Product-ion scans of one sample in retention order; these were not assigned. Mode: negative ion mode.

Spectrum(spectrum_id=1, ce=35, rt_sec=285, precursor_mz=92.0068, masses=np.array([62.1265,59.6437,53.7321,81.4939,69.6426,60.5056,62.9426,66.2420,59.5731]), heights=np.array([100,99,97,95,93,90,88,83,83]))

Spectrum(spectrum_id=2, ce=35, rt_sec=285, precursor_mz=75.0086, masses=np.array([75.0085,60.3348,55.1260,50.9249]), heights=np.array([100,19,17,16]))

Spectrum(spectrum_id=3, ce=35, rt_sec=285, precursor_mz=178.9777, masses=np.array([134.9875,90.9978,173.5435,118.1228,87.5425,56.7240,54.4651,80.3433,53.6125,76.5631]), heights=np.array([100,97,28,20,19,15,15,15,14,14]))

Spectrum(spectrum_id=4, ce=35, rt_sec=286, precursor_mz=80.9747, masses=np.array([51.5158,77.1977,64.3895,65.2933,78.6571]), heights=np.array([100,96,89,89,84]))

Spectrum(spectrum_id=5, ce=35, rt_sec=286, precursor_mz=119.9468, masses=np.array([61.9881,95.9221,87.0856,96.0443]), heights=np.array([100,10,9,8]))

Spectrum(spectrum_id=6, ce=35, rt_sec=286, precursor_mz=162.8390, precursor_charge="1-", masses=np.array([162.8387,118.9921,61.9879,110.3541,68.2839,124.5728,152.7629,118.2558,120.1697,70.7773]), heights=np.array([100,51,37,37,33,32,31,28,28,28]))

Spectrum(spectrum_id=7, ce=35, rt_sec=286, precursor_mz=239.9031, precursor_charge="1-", masses=np.array([150.0020,150.0090,149.9735,149.9806,149.9873,109.0972,83.0469,82.9629]), heights=np.array([100,82,79,76,74,70,62,59]))

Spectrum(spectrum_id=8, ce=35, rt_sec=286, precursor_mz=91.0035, masses=np.array([59.4441,77.4853,61.0908,80.6797,75.3773]), heights=np.array([100,100,97,96,87]))

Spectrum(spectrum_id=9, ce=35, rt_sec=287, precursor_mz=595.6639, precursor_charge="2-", masses=np.array([595.6633,78.9588,402.9939,158.9250,384.9846,272.9568,603.2616,111.0197,442.1937,788.3318]), heights=np.array([100,35,26,19,15,13,11,9,9,8]))

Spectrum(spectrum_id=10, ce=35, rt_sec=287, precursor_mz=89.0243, masses=np.array([89.0241,79.0011,65.2733,63.8314,73.1760,63.0438,51.4116,69.4166,65.2829,69.4103]), heights=np.array([100,17,16,15,15,14,13,13,13,13]))

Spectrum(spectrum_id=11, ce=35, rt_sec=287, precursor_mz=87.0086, masses=np.array([61.3131,53.3801,50.6567,70.3151,54.0326]), heights=np.array([100,94,86,84,79]))

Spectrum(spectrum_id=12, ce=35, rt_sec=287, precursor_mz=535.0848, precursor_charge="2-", masses=np.array([78.9587,535.0849,173.5440,408.0110,143.0458,158.9249,339.0785,426.0226,272.0878,128.0350]), heights=np.array([100,35,25,22,12,9,9,9,9,8]))

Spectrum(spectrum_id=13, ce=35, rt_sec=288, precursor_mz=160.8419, masses=np.array([160.8415,104.9858,132.9811,94.0197,53.0204,53.0077]), heights=np.array([100,44,29,29,28,24]))

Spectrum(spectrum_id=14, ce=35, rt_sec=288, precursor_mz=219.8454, masses=np.array([68.8472,59.9014,163.2918,211.7793,68.5356,126.2461,125.0979,162.5471]), heights=np.array([100,98,97,95,93,93,88,88]))

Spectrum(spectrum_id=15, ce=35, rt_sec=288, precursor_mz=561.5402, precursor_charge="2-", masses=np.array([78.9588,173.5435,149.9784,150.0139,989.3083,288.9360,149.9849,262.0109,88.0947,719.0162]), heights=np.array([100,27,25,23,22,20,20,20,20,20]))

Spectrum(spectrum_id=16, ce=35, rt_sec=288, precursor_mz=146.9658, masses=np.array([61.9881]), heights=np.array([100]))

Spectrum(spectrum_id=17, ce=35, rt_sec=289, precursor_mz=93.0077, masses=np.array([57.5025,63.9429,53.9478,62.1636,86.6534]), heights=np.array([100,97,85,84,84]))

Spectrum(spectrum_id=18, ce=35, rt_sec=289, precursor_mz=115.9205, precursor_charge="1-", masses=np.array([99.9253,115.9204,108.9283,64.9552]), heights=np.array([100,64,52,38]))

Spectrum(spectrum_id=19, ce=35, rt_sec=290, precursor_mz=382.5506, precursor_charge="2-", masses=np.array([78.9588,134.0471,355.8411,134.0517,372.3631,295.7821,680.5615,55.5625,150.8758,133.4560]), heights=np.array([100,65,17,15,14,13,13,12,12,12]))

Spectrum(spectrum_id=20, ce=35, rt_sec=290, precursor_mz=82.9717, masses=np.array([71.5925,66.2012,56.2220,64.4288,53.0312]), heights=np.array([100,99,90,84,71]))

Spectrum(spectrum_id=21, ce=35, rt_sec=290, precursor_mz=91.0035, masses=np.array([56.9278,55.8840,89.3643,70.7343]), heights=np.array([100,98,96,95]))

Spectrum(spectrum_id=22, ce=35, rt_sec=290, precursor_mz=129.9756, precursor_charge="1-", masses=np.array([61.9881]), heights=np.array([100]))

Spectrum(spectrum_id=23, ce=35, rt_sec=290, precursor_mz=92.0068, masses=np.array([87.6333,90.1668,81.9714]), heights=np.array([100,92,91]))

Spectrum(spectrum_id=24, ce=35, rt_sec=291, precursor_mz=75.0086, masses=np.array([75.0085,58.4320,55.0178,60.5683,54.1464]), heights=np.array([100,18,17,15,14]))

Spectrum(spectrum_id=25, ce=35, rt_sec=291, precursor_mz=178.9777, masses=np.array([90.9978,134.9876,51.9676,136.0338,126.9212,165.1176,90.9350]), heights=np.array([100,84,17,16,15,15,15]))

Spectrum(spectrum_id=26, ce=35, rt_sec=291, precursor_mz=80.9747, masses=np.array([55.2404,62.3793,62.5599,56.0610,60.1971]), heights=np.array([100,96,94,91,90]))

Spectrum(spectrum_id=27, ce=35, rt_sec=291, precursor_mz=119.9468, masses=np.array([61.9881,85.0112,80.5579,80.7700,79.3415,67.0088]), heights=np.array([100,9,9,9,9,7]))

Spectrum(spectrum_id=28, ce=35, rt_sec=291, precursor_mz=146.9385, masses=np.array([61.9881]), heights=np.array([100]))

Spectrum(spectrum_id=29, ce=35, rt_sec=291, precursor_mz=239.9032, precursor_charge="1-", masses=np.array([78.9175,91.0551,115.1180,176.0567]), heights=np.array([100,95,92,80]))

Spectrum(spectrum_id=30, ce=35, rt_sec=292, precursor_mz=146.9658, masses=np.array([61.9881]), heights=np.array([100]))

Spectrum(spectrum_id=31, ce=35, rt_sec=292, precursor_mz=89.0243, masses=np.array([89.0241,79.2697,61.9998,69.8358]), heights=np.array([100,16,15,15]))

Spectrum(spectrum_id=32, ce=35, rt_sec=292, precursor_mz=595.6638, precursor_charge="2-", masses=np.array([595.6635,78.9587,402.9952,158.9251,384.9837,272.9563,442.1949,603.2632,305.0177,96.9689]), heights=np.array([100,41,28,25,18,13,11,10,10,8]))

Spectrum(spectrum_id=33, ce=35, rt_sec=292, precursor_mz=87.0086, masses=np.array([74.3775,72.4114,59.6818,84.6473,56.9952,55.5138,50.4380]), heights=np.array([100,99,99,98,95,91,88]))

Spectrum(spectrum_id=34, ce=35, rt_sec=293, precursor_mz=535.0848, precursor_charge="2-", masses=np.array([78.9587,535.0841,408.0110,128.0349,81.8693,486.1433,201.8582,494.1198,446.9016,75.2698]), heights=np.array([100,43,19,16,14,14,13,13,13,13]))

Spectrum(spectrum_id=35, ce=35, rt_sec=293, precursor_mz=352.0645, masses=np.array([61.9879,143.0462,259.2127,247.0549,69.0016,337.7275]), heights=np.array([100,92,69,65,60,58]))

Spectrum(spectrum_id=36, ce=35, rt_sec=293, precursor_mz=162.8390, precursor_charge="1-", masses=np.array([61.9879,162.8385,137.6243,81.2349,61.4007,137.6169,63.1908,91.7511,63.5085,56.8061]), heights=np.array([100,98,83,74,71,68,68,64,64,61]))

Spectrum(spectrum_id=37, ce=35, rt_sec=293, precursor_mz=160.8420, masses=np.array([160.8419,61.9879,84.1919,80.2559,72.9081,57.6652,88.2422,51.7146]), heights=np.array([100,74,55,54,53,52,50,44]))

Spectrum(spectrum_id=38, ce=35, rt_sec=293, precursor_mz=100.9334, masses=np.array([79.9360,98.9066,92.4015,65.4011,64.3846]), heights=np.array([100,87,83,82,76]))

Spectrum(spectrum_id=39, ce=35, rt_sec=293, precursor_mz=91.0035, masses=np.array([50.5160,75.0806,67.6203,58.8867,58.8094,75.2611,77.4612,55.5581,65.4938,65.0587]), heights=np.array([100,92,88,86,84,78,76,74,73,73]))

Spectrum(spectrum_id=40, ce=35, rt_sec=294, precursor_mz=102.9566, masses=np.array([58.7413,84.3460,97.9954,70.3969,74.3700,75.7170]), heights=np.array([100,96,90,88,87,83]))

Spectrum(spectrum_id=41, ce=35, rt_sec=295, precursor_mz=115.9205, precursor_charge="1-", masses=np.array([99.9253,115.9203,97.9311,74.1705,67.5427,83.8160,55.2408,69.7423,55.1673]), heights=np.array([100,59,40,36,34,34,30,30,28]))

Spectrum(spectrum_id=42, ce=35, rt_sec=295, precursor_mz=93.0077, masses=np.array([62.8556,53.0430]), heights=np.array([100,89]))

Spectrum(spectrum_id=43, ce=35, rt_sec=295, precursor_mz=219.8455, masses=np.array([149.9996,88.0398,150.0065,99.9450,219.8449,81.9687,93.9941,93.0226,51.9429,169.8731]), heights=np.array([100,79,76,71,58,58,58,56,55,55]))

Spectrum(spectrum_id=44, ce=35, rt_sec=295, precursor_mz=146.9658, masses=np.array([61.9881]), heights=np.array([100]))

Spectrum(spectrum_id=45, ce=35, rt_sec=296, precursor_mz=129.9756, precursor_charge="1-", masses=np.array([61.9881]), heights=np.array([100]))

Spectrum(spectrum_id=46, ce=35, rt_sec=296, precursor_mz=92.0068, masses=np.array([55.5492,52.5729,68.8075,84.0680]), heights=np.array([100,91,85,79]))

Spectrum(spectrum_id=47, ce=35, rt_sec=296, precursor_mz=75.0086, masses=np.array([75.0085,60.0687,60.7282,67.5308,54.5974]), heights=np.array([100,23,21,21,20]))

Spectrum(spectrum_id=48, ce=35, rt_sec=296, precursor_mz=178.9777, masses=np.array([134.9878,90.9978,160.8213,50.9400,129.9950,69.0829,56.0117]), heights=np.array([100,82,19,18,17,16,16]))

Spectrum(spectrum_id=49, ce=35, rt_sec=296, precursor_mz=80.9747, masses=np.array([54.2254,51.0226,74.2068,65.7219,70.0576,76.9186,52.1484,57.6667]), heights=np.array([100,80,78,77,74,73,72,69]))

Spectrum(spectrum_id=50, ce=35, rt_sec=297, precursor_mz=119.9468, masses=np.array([61.9880,77.3227,116.6810,79.7077,84.1228,86.4313,52.0318,53.4918,60.1312]), heights=np.array([100,9,9,8,8,7,7,7,7]))

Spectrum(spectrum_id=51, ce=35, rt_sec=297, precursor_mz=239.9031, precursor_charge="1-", masses=np.array([60.4567,140.3581,117.2925,66.4326,89.2463,54.7741,54.0882,109.4682,168.5547]), heights=np.array([100,98,93,92,92,91,89,86,86]))

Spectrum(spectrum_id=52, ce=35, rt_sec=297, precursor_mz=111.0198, masses=np.array([60.1584,66.6256,91.1073,106.7530,53.6344,69.0585,104.5086]), heights=np.array([100,99,98,97,93,88,86]))

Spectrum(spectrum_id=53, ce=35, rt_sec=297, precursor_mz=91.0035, masses=np.array([76.0384]), heights=np.array([100]))

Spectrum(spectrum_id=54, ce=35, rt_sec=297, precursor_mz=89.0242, masses=np.array([89.0242,84.1836,52.8636,63.4776,67.1196,72.0408]), heights=np.array([100,16,15,15,15,14]))

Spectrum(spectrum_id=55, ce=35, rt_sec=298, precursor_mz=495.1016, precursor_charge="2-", masses=np.array([495.1000,718.1135,128.0349,143.0459,78.9585,272.0893,408.0124,451.0153,210.0883,371.0509]), heights=np.array([100,62,51,47,46,36,35,26,21,20]))

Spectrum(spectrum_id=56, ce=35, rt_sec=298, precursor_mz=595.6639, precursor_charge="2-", masses=np.array([595.6633,78.9588,402.9955,158.9246,272.9572,442.1942,111.0195,603.2608,384.9850,788.3317]), heights=np.array([100,31,23,19,15,10,9,8,8,7]))

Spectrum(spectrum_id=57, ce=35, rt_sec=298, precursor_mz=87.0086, masses=np.array([56.9701,63.6710,63.5408,77.2546]), heights=np.array([100,100,89,87]))

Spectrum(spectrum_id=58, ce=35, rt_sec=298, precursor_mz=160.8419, masses=np.array([160.8417,104.9859,107.8963,93.0714,56.9101]), heights=np.array([100,79,44,38,37]))

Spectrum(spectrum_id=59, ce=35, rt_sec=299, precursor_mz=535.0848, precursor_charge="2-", masses=np.array([78.9587,150.0056,882.1052,535.0852,408.0099,210.7733,617.2330,212.9055,98.8820,76.7108]), heights=np.array([100,25,23,19,18,17,17,16,15,15]))

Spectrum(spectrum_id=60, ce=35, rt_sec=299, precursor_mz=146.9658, masses=np.array([61.9881]), heights=np.array([100]))

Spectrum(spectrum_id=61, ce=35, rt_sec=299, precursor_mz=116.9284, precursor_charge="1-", masses=np.array([99.9255,116.9282,73.0290,89.8873]), heights=np.array([100,62,11,4]))

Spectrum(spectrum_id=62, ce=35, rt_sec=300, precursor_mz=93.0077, masses=np.array([50.8633,80.2229,63.3369,70.5382,61.0266,57.1611,53.0895]), heights=np.array([100,94,92,91,89,88,87]))

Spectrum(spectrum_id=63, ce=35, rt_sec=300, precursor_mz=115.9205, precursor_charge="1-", masses=np.array([115.9202,67.7204,53.0576,55.0540,53.3591,57.5793,60.6853,52.2823,94.4296,96.3530]), heights=np.array([100,56,55,52,52,51,50,48,47,44]))

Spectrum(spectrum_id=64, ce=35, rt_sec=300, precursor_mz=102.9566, masses=np.array([69.8587,59.7781,58.9421,74.9008,79.9645]), heights=np.array([100,94,91,88,87]))

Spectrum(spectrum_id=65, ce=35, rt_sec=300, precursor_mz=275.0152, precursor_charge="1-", masses=np.array([185.8841,163.0373,184.8770,206.9738,207.0271,72.0280,53.0826]), heights=np.array([100,91,37,36,35,29,25]))

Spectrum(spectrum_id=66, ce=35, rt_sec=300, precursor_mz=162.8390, masses=np.array([118.9923,162.8384,61.9880,132.8927]), heights=np.array([100,86,83,48]))

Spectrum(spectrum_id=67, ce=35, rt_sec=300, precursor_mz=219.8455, masses=np.array([173.5542,60.4952,77.7586,82.0211,81.3224,58.3312,131.4616,53.3473,56.3976,66.6706]), heights=np.array([100,32,31,30,29,29,28,28,28,26]))

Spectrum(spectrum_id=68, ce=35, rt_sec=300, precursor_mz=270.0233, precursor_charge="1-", masses=np.array([223.8392,150.0076,149.9803,137.0380,250.2149,53.0378,150.0011,123.0836,82.0124,221.2654]), heights=np.array([100,52,48,48,44,42,42,39,39,38]))

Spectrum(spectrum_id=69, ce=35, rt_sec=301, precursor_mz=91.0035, masses=np.array([53.1733,88.7474,56.4054,65.3192]), heights=np.array([100,96,95,91]))

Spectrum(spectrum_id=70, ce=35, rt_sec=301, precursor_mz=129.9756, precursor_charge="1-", masses=np.array([61.9881]), heights=np.array([100]))

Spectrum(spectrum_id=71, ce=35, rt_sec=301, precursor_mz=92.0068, masses=np.array([75.5304,68.6692]), heights=np.array([100,80]))

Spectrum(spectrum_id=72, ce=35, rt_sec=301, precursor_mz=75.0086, masses=np.array([75.0084,65.6477,53.8013,67.9181,63.9411,51.5298]), heights=np.array([100,18,16,16,15,15]))

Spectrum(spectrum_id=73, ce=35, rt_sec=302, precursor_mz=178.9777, masses=np.array([134.9876,90.9978,100.6104,162.5699,121.9063,68.3423,83.3459,90.4853,72.7550,73.1230]), heights=np.array([100,93,19,18,16,15,15,15,15,14]))

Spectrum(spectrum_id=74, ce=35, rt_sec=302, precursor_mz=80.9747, masses=np.array([50.9913,50.4570,50.8085,62.5532,64.5575,52.6291,62.2150,53.2568]), heights=np.array([100,99,97,97,94,91,91,88]))

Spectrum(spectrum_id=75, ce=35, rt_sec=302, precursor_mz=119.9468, masses=np.array([61.9880,102.9132,106.3563,57.6535,101.1580,51.0835]), heights=np.array([100,9,9,9,8,8]))

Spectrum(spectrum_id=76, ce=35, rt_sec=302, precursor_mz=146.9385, masses=np.array([61.9881]), heights=np.array([100]))

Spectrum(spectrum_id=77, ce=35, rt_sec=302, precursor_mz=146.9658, masses=np.array([61.9881]), heights=np.array([100]))

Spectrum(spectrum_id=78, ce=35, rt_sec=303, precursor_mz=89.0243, masses=np.array([89.0240,64.0249,54.9159,75.9816]), heights=np.array([100,17,16,15]))

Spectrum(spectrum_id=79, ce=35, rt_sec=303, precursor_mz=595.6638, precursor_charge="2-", masses=np.array([595.6631,78.9587,158.9251,402.9947,111.0193,384.9836,603.2644,272.9571,788.3344,173.5549]), heights=np.array([100,40,27,25,12,11,11,8,8,7]))

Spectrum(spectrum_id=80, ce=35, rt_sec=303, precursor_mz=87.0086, masses=np.array([68.6483,53.2410,77.1984,70.4692,55.4366,56.4633,69.1414,71.5507,71.3993]), heights=np.array([100,100,99,97,97,92,92,89,83]))

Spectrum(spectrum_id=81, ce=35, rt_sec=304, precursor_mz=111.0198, masses=np.array([65.7726,63.5680]), heights=np.array([100,100]))

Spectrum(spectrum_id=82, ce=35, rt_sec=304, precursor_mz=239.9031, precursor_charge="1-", masses=np.array([150.0118,163.8005,87.0036,121.9070,221.8229]), heights=np.array([100,100,87,84,82]))

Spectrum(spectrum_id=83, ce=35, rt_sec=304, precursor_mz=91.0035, masses=np.array([87.5408,60.2639,60.1979,74.2631,81.3422,59.7534]), heights=np.array([100,93,93,90,89,87]))

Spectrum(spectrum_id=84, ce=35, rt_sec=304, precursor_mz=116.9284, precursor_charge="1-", masses=np.array([99.9255,116.9282,73.0290,73.0606,71.0930,79.0653]), heights=np.array([100,76,8,4,4,4]))

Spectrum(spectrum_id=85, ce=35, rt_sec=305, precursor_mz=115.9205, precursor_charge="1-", masses=np.array([99.9254,115.9200,98.9843,52.9729]), heights=np.array([100,87,80,78]))

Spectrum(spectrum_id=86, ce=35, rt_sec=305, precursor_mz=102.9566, masses=np.array([53.0114,68.3926,56.7995,55.4463,84.1885,74.3170,60.1458]), heights=np.array([100,96,86,83,82,81,80]))

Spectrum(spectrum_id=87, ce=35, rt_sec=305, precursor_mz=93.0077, masses=np.array([71.5544,64.0561,59.0422,90.3266,52.5066,53.0521]), heights=np.array([100,97,82,80,79,77]))

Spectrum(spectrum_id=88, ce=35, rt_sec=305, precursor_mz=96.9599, masses=np.array([96.9598,78.9588,79.9571,62.0903]), heights=np.array([100,80,51,7]))

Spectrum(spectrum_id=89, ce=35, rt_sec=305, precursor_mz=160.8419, masses=np.array([132.9807,135.7038,113.4168,58.9279,87.3315,59.1575,154.7587,93.6377]), heights=np.array([100,80,78,72,70,70,68,65]))

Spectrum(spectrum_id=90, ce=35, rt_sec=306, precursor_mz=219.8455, masses=np.array([173.5549,105.5216,101.4247,62.5537,52.7499,96.5672,63.5728,55.8962,84.2162,126.1807]), heights=np.array([100,45,45,44,43,43,43,41,39,39]))

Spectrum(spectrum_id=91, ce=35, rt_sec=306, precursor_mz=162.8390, masses=np.array([162.8389,149.9819,149.9886,118.9921,149.9751,150.0020,61.9879,65.9943,158.9781,61.0423]), heights=np.array([100,51,49,45,42,38,38,36,36,34]))

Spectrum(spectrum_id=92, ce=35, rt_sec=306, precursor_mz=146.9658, masses=np.array([61.9881]), heights=np.array([100]))

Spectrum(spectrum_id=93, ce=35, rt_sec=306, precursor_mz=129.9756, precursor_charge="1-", masses=np.array([61.9881]), heights=np.array([100]))

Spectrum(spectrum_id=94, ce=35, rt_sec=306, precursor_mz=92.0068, masses=np.array([57.5040,68.6485,79.3378,87.6106,52.1442,71.6291,60.1205,72.8456,74.4203,77.5986]), heights=np.array([100,98,90,88,87,84,81,81,80,78]))

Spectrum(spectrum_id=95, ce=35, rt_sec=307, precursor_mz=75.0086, masses=np.array([75.0085,60.7100]), heights=np.array([100,17]))

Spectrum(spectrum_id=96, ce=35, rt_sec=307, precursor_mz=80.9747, masses=np.array([75.8977,72.7210,60.1508,70.6604,52.4067,62.8950]), heights=np.array([100,95,93,92,88,85]))

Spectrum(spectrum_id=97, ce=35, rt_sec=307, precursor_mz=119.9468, masses=np.array([61.9881,62.3417,77.9532,97.6280,89.2145,101.9747,60.2513,85.7411]), heights=np.array([100,9,8,8,8,8,8,7]))

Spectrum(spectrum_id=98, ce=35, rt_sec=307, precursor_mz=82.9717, masses=np.array([52.7535,53.1917,55.2465]), heights=np.array([100,93,86]))

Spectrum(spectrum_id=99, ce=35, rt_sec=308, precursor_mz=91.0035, masses=np.array([55.0547,68.3356,71.0168,69.4060]), heights=np.array([100,100,88,83]))

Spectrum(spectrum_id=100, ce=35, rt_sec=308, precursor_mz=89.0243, masses=np.array([89.0242,53.9701,61.2048,62.4575,74.7383,58.0531,82.6113]), heights=np.array([100,17,16,15,15,14,14]))

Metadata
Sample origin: Vibrio cholerae
Instrument: Thermo Fusion Orbitrap
Method: rp neg
Material: bacterial cells
Strain: N16961 background
Sample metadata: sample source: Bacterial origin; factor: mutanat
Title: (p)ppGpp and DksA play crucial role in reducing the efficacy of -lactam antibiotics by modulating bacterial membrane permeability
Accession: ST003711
